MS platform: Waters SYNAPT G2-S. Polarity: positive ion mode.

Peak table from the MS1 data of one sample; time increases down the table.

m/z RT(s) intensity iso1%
792.585 688 5.2e2 74
791.568 688 4.7e2 -
827.486 688 4.2e2 -
752.525 688 3.5e2 -
150.129 688 3.2e2 -
743.537 692 1.7e3 -
790.524 692 1.3e3 -
720.549 692 9.1e2 44
824.578 692 8.8e2 -
818.550 692 5.3e2 -
771.601 692 4.2e2 -
821.533 692 3.9e2 -
831.520 692 3.8e2 -
692.559 692 3.3e2 -
718.570 696 1.2e3 35
812.521 696 9.6e2 -
651.536 696 6.4e2 -
845.591 696 5.6e2 81
755.482 696 4.0e2 -
165.114 696 3.5e2 -
841.066 696 3.5e2 -
797.583 696 3.4e2 -
333.096 696 2.7e2 -
833.091 699 1.5e3 -
744.600 699 9.8e2 -
822.089 699 7.5e2 -
705.588 699 5.2e2 -
811.909 699 2.7e2 -
778.478 704 1.0e3 -
789.484 704 9.9e2 -
786.509 704 7.2e2 -
767.461 704 6.5e2 52
743.552 704 5.7e2 -
792.592 704 3.1e2 -
811.485 704 2.4e2 -
684.556 708 1.7e3 -
754.526 708 1.1e3 -
339.289 708 1.1e3 -
830.060 708 7.2e2 -
332.331 708 4.8e2 -
627.527 708 3.8e2 -
812.061 708 3.3e2 -
750.541 708 2.3e2 -
848.612 712 9.3e2 66
649.514 712 9.3e2 27
843.066 712 7.5e2 -
821.587 712 7.4e2 -
822.597 712 7.1e2 -
793.477 712 6.0e2 -
834.080 712 6.0e2 -
236.168 712 4.2e2 -
811.672 712 4.0e2 -
783.431 712 2.5e2 -
815.543 716 1.1e3 -
826.590 716 9.2e2 -
842.582 716 8.9e2 -
766.575 716 5.4e2 -
817.558 716 5.3e2 60
627.537 716 4.8e2 -
812.509 716 4.1e2 -
819.520 716 4.0e2 -
845.504 716 3.3e2 -
213.147 716 3.2e2 -
796.577 721 1.5e3 -
798.593 721 1.2e3 46
801.532 721 1.0e3 -
818.578 721 9.9e2 -
776.519 721 9.5e2 61
819.579 721 9.3e2 -
830.503 721 9.1e2 56
814.615 721 8.8e2 -
848.623 721 6.0e2 -
600.511 721 5.7e2 -
792.493 721 5.7e2 -
738.492 721 5.2e2 -
841.575 721 4.1e2 -
377.121 721 3.9e2 -
178.133 721 3.0e2 -
776.568 721 2.9e2 -
177.114 721 2.5e2 -
820.583 724 1.2e3 -
842.600 724 6.6e2 -
820.622 728 5.2e2 -
805.502 728 4.7e2 -
848.600 728 4.2e2 -
782.500 728 3.4e2 -
827.601 728 3.0e2 -
843.587 728 3.0e2 -
762.026 728 2.6e2 -
828.608 732 7.9e2 49
790.526 732 6.2e2 -
602.514 732 6.1e2 -
652.537 732 4.4e2 -
757.540 732 3.8e2 -
743.523 732 2.7e2 -
764.589 736 1.1e3 -
760.640 736 6.7e2 -
760.733 736 4.3e2 70
762.213 736 3.7e2 -
761.266 736 3.3e2 98
761.123 736 3.3e2 -
739.464 741 1.3e3 -
793.568 741 1.2e3 -
746.558 741 4.5e2 -
762.198 741 4.1e2 -
761.079 741 3.3e2 -
761.486 741 3.1e2 -
761.933 741 2.6e2 136
770.068 741 2.4e2 -
763.019 741 2.1e2 -
814.530 744 1.4e3 -
771.573 744 1.4e3 72
375.217 744 4.7e2 -
791.556 744 4.5e2 -
760.517 744 3.9e2 -
761.686 744 3.8e2 -
799.610 744 3.1e2 -
785.085 749 7.2e2 -
761.518 749 5.3e2 -
762.073 749 4.3e2 -
761.665 749 3.6e2 108
790.600 749 3.2e2 -
783.620 749 2.5e2 -
836.620 752 1.7e3 -
784.080 752 4.9e2 -
354.284 752 3.9e2 -
791.040 752 3.6e2 -
787.654 752 3.4e2 -
784.486 752 3.2e2 -
368.425 752 3.1e2 -
760.702 752 2.5e2 -
789.517 756 8.6e2 -
761.882 756 7.3e2 -
752.510 756 6.2e2 -
762.129 756 4.8e2 -
754.547 756 4.2e2 -
810.083 756 3.7e2 -
465.172 756 2.4e2 -
761.466 761 3.6e2 -
271.152 761 3.4e2 -
761.444 761 3.3e2 -
788.670 761 3.1e2 -
761.371 761 2.2e2 167
806.624 764 7.8e2 -
806.486 764 4.1e2 -
760.851 764 3.1e2 -
837.535 769 5.5e2 -
808.337 769 2.5e2 -
806.960 769 2.5e2 -
807.810 772 2.7e2 -
847.524 777 2.0e3 -
807.974 777 4.2e2 -
787.680 777 3.6e2 -
808.743 777 3.1e2 -
800.578 777 2.9e2 -
809.302 777 2.6e2 -
824.621 781 6.8e2 -
818.058 781 3.9e2 -
770.490 784 7.0e2 -
640.499 784 6.8e2 -
694.616 784 4.4e2 -
808.133 784 3.6e2 -
171.149 789 1.2e3 -
123.093 789 8.0e2 -
187.125 789 5.5e2 -
130.065 789 4.7e2 -
102.129 792 1.7e3 -
110.072 792 4.9e2 -
217.105 797 1.9e3 -
722.643 797 1.8e3 -
173.079 797 1.2e3 -
213.112 797 1.2e3 -
158.097 797 1.1e3 -
174.129 797 1.1e3 -
282.220 797 4.8e2 -
194.118 801 1.2e3 -
841.558 806 1.8e3 -
812.531 810 1.5e3 -
762.002 810 1.5e3 -
789.533 810 1.4e3 -
810.519 810 1.2e3 -
133.064 813 1.6e3 -
127.980 818 1.3e3 -
243.885 822 1.8e3 -
197.917 822 1.6e3 -
291.865 822 1.6e3 -
273.856 822 1.3e3 -
229.860 822 8.5e2 -
154.991 822 7.0e2 -
185.884 827 9.3e2 -
220.111 827 7.1e2 -
104.958 827 6.3e2 -
313.804 827 5.4e2 -
125.966 830 1.2e3 -
412.769 830 1.0e3 -
145.930 830 9.8e2 -
201.865 830 6.8e2 -
140.995 830 4.3e2 -
102.456 830 3.2e2 -
135.993 835 2.0e3 -
